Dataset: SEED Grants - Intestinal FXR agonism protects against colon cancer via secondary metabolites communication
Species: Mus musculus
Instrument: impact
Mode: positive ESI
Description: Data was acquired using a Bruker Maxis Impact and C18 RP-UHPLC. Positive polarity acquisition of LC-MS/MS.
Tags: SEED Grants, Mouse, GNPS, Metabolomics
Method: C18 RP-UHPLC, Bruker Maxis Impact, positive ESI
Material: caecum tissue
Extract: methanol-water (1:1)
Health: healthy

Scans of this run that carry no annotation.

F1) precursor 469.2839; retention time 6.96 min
<Mz>98.985 155.010 156.011 161.129 173.016 193.160 229.045 407.320 408.317 466.331</Mz>
<h>37 100 9 10 9 8 11 15 8 7</h>

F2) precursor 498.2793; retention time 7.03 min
<Mz>197.115 198.118 211.130 212.134 498.279</Mz>
<h>47 8 100 17 27</h>

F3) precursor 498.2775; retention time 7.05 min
<Mz>196.108 197.115 198.118 210.124 211.130 212.134 498.277</Mz>
<h>3 49 7 5 100 16 36</h>

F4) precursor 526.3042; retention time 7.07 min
<Mz>98.984 155.009 168.006 173.019 184.070 341.298 342.303 354.298 421.270 523.341</Mz>
<h>10 5 4 8 41 100 25 9 4 4</h>

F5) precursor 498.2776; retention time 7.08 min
<Mz>196.109 197.115 198.118 210.124 211.131 212.134 498.277</Mz>
<h>8 61 12 10 100 23 33</h>

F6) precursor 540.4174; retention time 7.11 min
<Mz>102.090 123.115 283.259 284.262 340.315 341.318 342.319 366.329 540.417</Mz>
<h>10 9 40 7 100 28 4 6 15</h>

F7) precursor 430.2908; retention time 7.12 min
<Mz>109.097 166.050 273.211 320.287 324.321 325.325 326.327 355.198 366.294 410.305</Mz>
<h>6 5 9 6 100 50 8 4 13 4</h>

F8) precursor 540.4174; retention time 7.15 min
<Mz>102.093 123.117 128.105 283.258 284.265 340.315 341.314 342.313 366.324 540.417</Mz>
<h>10 16 7 34 9 100 17 5 4 10</h>

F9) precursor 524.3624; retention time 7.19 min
<Mz>104.106 125.000 184.070 185.072 341.298 506.350 524.365</Mz>
<h>13 5 100 8 6 3 11</h>

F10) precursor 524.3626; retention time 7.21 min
<Mz>104.106 124.998 184.071 185.073 341.300 506.354 524.364</Mz>
<h>19 3 100 5 5 6 11</h>

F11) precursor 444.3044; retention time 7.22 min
<Mz>91.054 119.048 123.045 136.073 137.077 147.041 165.053 166.055 182.078 183.084</Mz>
<h>6 10 20 100 11 17 79 7 55 6</h>

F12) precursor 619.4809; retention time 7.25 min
<Mz>321.235 322.238 539.997</Mz>
<h>100 17 5</h>

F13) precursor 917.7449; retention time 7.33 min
<Mz>189.161 203.176 217.191 221.187 247.202 383.324 423.356 424.359 441.366 442.368</Mz>
<h>12 20 15 17 14 12 77 20 100 27</h>

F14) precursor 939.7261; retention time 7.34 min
<Mz>481.358 482.361 483.359 499.366 500.370</Mz>
<h>100 28 8 13 3</h>

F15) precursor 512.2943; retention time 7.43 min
<Mz>196.109 197.115 198.120 210.124 211.131 212.134 239.164 512.294</Mz>
<h>4 26 4 8 100 10 5 19</h>

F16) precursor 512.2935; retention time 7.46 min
<Mz>98.982 123.115 155.008 197.114 198.122 211.129 241.173 341.299 342.304 512.296</Mz>
<h>8 9 12 25 6 56 6 100 13 24</h>

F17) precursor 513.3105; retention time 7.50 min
<Mz>98.981 149.054 155.012 197.115 211.133 267.258 341.299 342.303 343.308 511.201</Mz>
<h>5 5 6 7 6 6 100 22 8 51</h>

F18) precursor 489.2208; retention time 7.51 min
<Mz>103.054 105.069 106.072 113.061 119.047 121.062 167.081 249.109 250.108 471.321</Mz>
<h>5 100 10 7 17 9 6 16 9 5</h>

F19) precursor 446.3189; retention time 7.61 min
<Mz>119.048 123.043 136.074 137.077 147.043 165.052 166.054 182.079</Mz>
<h>6 17 100 8 15 64 6 34</h>

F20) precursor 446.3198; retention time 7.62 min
<Mz>119.047 123.042 136.074 137.081 147.042 151.072 165.052 177.089 182.078 191.103</Mz>
<h>10 16 100 6 12 9 59 7 26 6</h>

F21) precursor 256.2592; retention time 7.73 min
<Mz>135.967 139.108 149.127 196.111 200.060 228.894 229.896 246.909 254.194 256.258</Mz>
<h>12 10 7 8 9 12 9 8 10 100</h>

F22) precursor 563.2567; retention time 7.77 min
<Mz>159.112 177.086 201.158 402.271 423.353 445.244 459.250 490.234 504.240 563.256</Mz>
<h>3 3 3 3 4 4 3 4 10 100</h>

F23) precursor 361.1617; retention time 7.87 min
<Mz>130.998 140.982 149.007 157.013 166.998 169.012 174.989 185.011 189.004 209.009</Mz>
<h>49 100 55 62 56 53 47 67 89 52</h>

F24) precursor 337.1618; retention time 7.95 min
<Mz>130.999 140.982 142.997 161.008 169.011 170.992 174.988 185.008 189.002 225.038</Mz>
<h>45 63 40 60 52 45 63 59 100 44</h>

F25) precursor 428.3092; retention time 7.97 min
<Mz>103.052 120.079 121.081 131.047 149.058 161.133 166.083 425.285 426.281</Mz>
<h>5 100 10 6 9 5 41 3 3</h>

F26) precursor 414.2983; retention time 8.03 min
<Mz>95.085 102.055 104.052 120.080 133.030 150.057 292.258 320.288 366.299 367.299</Mz>
<h>12 14 65 9 74 100 11 18 29 18</h>

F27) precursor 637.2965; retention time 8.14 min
<Mz>147.115 337.018 338.025 393.081 469.113 525.172 526.177 581.235 582.240 637.300</Mz>
<h>11 55 8 46 12 43 14 100 34 26</h>

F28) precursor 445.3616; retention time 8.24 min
<Mz>149.095 150.068 151.074 152.077 165.090 177.090 191.105 205.121 400.327 428.320</Mz>
<h>8 10 100 11 19 19 46 14 9 8</h>

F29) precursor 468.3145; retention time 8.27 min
<Mz>151.073 172.049 173.053 187.033 197.117 213.083 272.930 319.256 320.261 468.314</Mz>
<h>5 7 5 9 4 7 4 34 10 100</h>

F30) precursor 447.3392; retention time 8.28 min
<Mz>149.092 151.073 151.111 152.075 165.088 177.089 191.105 205.121 428.322 429.333</Mz>
<h>5 100 6 18 5 7 34 7 7 5</h>

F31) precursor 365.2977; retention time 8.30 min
<Mz>149.010 157.017 159.008 167.000 185.010 189.003 194.992 195.031 203.015 365.298</Mz>
<h>13 10 9 8 17 11 8 8 14 100</h>

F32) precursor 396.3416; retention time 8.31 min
<Mz>79.055 86.096 109.120 121.097 132.101 132.129 135.114 141.069 170.992 371.227</Mz>
<h>9 42 8 15 100 9 19 7 7 8</h>

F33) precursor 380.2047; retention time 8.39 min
<Mz>130.999 142.997 157.015 174.988 185.007 189.004 191.000 195.069 199.025 203.020</Mz>
<h>40 26 31 73 50 100 27 29 33 29</h>

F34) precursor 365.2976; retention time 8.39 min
<Mz>98.058 110.056 112.073 128.069 140.069 240.264 290.282 306.310 340.316 350.298</Mz>
<h>7 8 8 22 100 24 10 5 6 15</h>

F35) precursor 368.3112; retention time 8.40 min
<Mz>96.079 110.060 122.059 128.069 140.069 141.072 240.266 290.280 350.302 368.312</Mz>
<h>8 8 9 33 100 8 18 9 16 74</h>

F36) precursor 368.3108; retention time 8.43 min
<Mz>110.059 112.075 122.059 128.069 140.069 141.072 240.266 290.282 350.302 368.311</Mz>
<h>9 8 7 32 100 7 20 11 22 74</h>

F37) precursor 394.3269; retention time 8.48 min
<Mz>98.061 110.059 112.077 128.069 140.069 141.072 166.084 266.278 376.315 394.326</Mz>
<h>9 11 10 37 75 10 14 10 15 100</h>

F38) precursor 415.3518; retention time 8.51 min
<Mz>123.079 151.074 152.078 163.112 165.087 177.088 191.104 192.106 205.123</Mz>
<h>4 100 11 4 3 11 34 5 4</h>

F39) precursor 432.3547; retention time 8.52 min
<Mz>150.065 151.073 152.079 170.993 191.000 191.106 213.017 229.033 414.342 415.347</Mz>
<h>15 100 21 13 18 26 16 11 37 17</h>

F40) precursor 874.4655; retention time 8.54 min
<Mz>210.125 211.131 212.135</Mz>
<h>12 100 18</h>

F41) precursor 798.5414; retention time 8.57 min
<Mz>326.301 538.514 539.514 540.516</Mz>
<h>13 100 43 7</h>

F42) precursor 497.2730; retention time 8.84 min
<Mz>196.105 197.114 210.127 211.131 212.134 288.155 353.699 354.199 367.307 497.273</Mz>
<h>6 18 7 100 18 8 19 6 5 10</h>

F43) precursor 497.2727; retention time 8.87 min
<Mz>197.117 210.125 211.132 212.137 353.697 354.201 412.168 436.250 495.257 497.269</Mz>
<h>8 6 100 15 15 5 5 6 5 22</h>

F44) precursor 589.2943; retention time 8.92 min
<Mz>288.146 301.151 302.158 587.542</Mz>
<h>12 100 9 19</h>

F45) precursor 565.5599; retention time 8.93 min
<Mz>251.104 281.293 282.277 283.282 299.303 309.322 310.307 311.309 327.331 375.142</Mz>
<h>5 14 100 8 16 15 78 37 10 5</h>

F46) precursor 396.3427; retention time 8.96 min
<Mz>122.059 128.070 140.069 268.298 318.308 320.158 350.336 368.341 378.330 396.344</Mz>
<h>8 28 100 21 18 8 9 10 20 89</h>

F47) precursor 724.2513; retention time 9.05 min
<Mz>667.196 683.226 684.229 685.227 686.232</Mz>
<h>8 100 37 47 10</h>

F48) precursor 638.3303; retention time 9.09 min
<Mz>159.080 223.049 271.201 279.110 280.112 377.087 453.120 454.122 509.175 621.307</Mz>
<h>11 42 16 32 10 12 41 14 100 27</h>

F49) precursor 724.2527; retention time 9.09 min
<Mz>101.071 184.070 552.523 667.195 683.226 684.227 685.226 686.227</Mz>
<h>3 4 3 5 100 27 48 12</h>

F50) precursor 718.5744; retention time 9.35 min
<Mz>184.070 254.245 266.284 284.294 302.302 520.506 538.514 539.518 556.526 557.538</Mz>
<h>12 9 15 33 8 12 100 33 28 11</h>

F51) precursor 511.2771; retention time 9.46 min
<Mz>135.114 142.938 160.947 168.918 184.884 189.029 269.263 285.811 369.349 429.114</Mz>
<h>7 100 5 9 5 5 6 5 8 15</h>

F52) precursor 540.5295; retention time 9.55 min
<Mz>92.061 153.087 161.063 251.253 282.275 283.277 284.826 446.728 499.266 538.527</Mz>
<h>7 7 7 8 37 9 7 8 15 100</h>

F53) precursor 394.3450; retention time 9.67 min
<Mz>134.095 135.098 165.056 250.159 251.164 322.251 323.256 324.257 355.261 394.343</Mz>
<h>10 1 1 1 2 16 10 1 1 100</h>

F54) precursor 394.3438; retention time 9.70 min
<Mz>106.064 133.086 134.096 135.098 184.890 226.067 322.248 323.252 355.252 394.345</Mz>
<h>2 4 23 2 2 2 15 7 4 100</h>

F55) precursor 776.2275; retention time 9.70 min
<Mz>167.052 223.062 285.004 299.061 355.067 356.065 359.027 371.100 373.083 429.082</Mz>
<h>24 26 35 68 100 42 67 26 28 29</h>

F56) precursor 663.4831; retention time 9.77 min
<Mz>128.032 230.048 421.266 439.204 496.267 558.439 576.463 577.470 645.495 663.483</Mz>
<h>8 5 34 4 4 4 20 8 4 100</h>

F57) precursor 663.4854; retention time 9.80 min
<Mz>146.912 284.815 403.252 421.265 422.270 576.455 645.471 646.484 660.427 663.486</Mz>
<h>2 3 2 17 2 13 3 2 1 100</h>

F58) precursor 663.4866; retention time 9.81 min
<Mz>128.029 403.254 421.265 422.263 530.450 576.457 577.462 645.474 646.479 663.487</Mz>
<h>3 3 16 3 2 18 5 6 2 100</h>

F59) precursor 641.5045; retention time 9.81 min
<Mz>106.051 145.059 237.219 238.223 266.245 294.241 312.252 381.274 382.276 399.280</Mz>
<h>10 58 100 29 57 52 21 37 10 26</h>

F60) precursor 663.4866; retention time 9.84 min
<Mz>334.237 421.264 422.265 435.280 576.453 577.463 601.486 645.467 646.487 663.484</Mz>
<h>5 17 8 5 22 4 5 5 6 100</h>

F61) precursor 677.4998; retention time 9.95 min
<Mz>185.046 190.900 348.252 417.267 435.280 436.288 590.469 591.478 659.485 677.502</Mz>
<h>2 2 2 4 14 3 13 6 4 100</h>

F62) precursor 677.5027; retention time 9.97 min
<Mz>128.032 348.251 417.266 435.279 436.284 572.457 590.470 591.470 659.493 677.503</Mz>
<h>4 3 1 15 3 2 15 5 4 100</h>

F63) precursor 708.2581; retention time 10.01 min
<Mz>651.211 667.232 667.726 668.236 669.225 670.234 671.210 672.222 685.247 708.260</Mz>
<h>7 100 5 28 49 11 7 3 5 4</h>

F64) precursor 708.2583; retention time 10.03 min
<Mz>433.117 651.199 653.197 667.231 668.236 669.229 670.231 671.214 685.244 687.246</Mz>
<h>6 17 5 100 38 61 13 7 10 6</h>

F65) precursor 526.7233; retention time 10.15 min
<Mz>189.929 190.899 217.043 252.267 264.266 265.268 266.280 439.187 523.608 524.595</Mz>
<h>6 9 7 13 100 21 8 8 8 8</h>

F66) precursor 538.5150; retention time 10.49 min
<Mz>252.267 264.266 265.270 266.271 282.275 520.507</Mz>
<h>16 100 20 3 22 4</h>

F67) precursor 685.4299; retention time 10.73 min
<Mz>175.081 300.806 302.855 342.763 496.268 498.998 553.338 609.406 610.409 685.431</Mz>
<h>1 1 1 1 2 1 1 1 1 100</h>

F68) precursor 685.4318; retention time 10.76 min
<Mz>441.214 496.265 497.264 552.326 553.332 609.421 685.431</Mz>
<h>1 2 1 1 2 1 100</h>

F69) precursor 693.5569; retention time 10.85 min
<Mz>109.064 147.067 244.918 285.955 305.997 325.115 339.218 353.262 617.358 693.557</Mz>
<h>4 5 4 4 4 3 4 11 4 100</h>

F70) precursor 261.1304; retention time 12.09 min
<Mz>91.056 121.969 161.097 165.109 175.118 202.139 214.159 218.187 243.116 261.130</Mz>
<h>4 4 12 6 5 5 4 4 4 100</h>
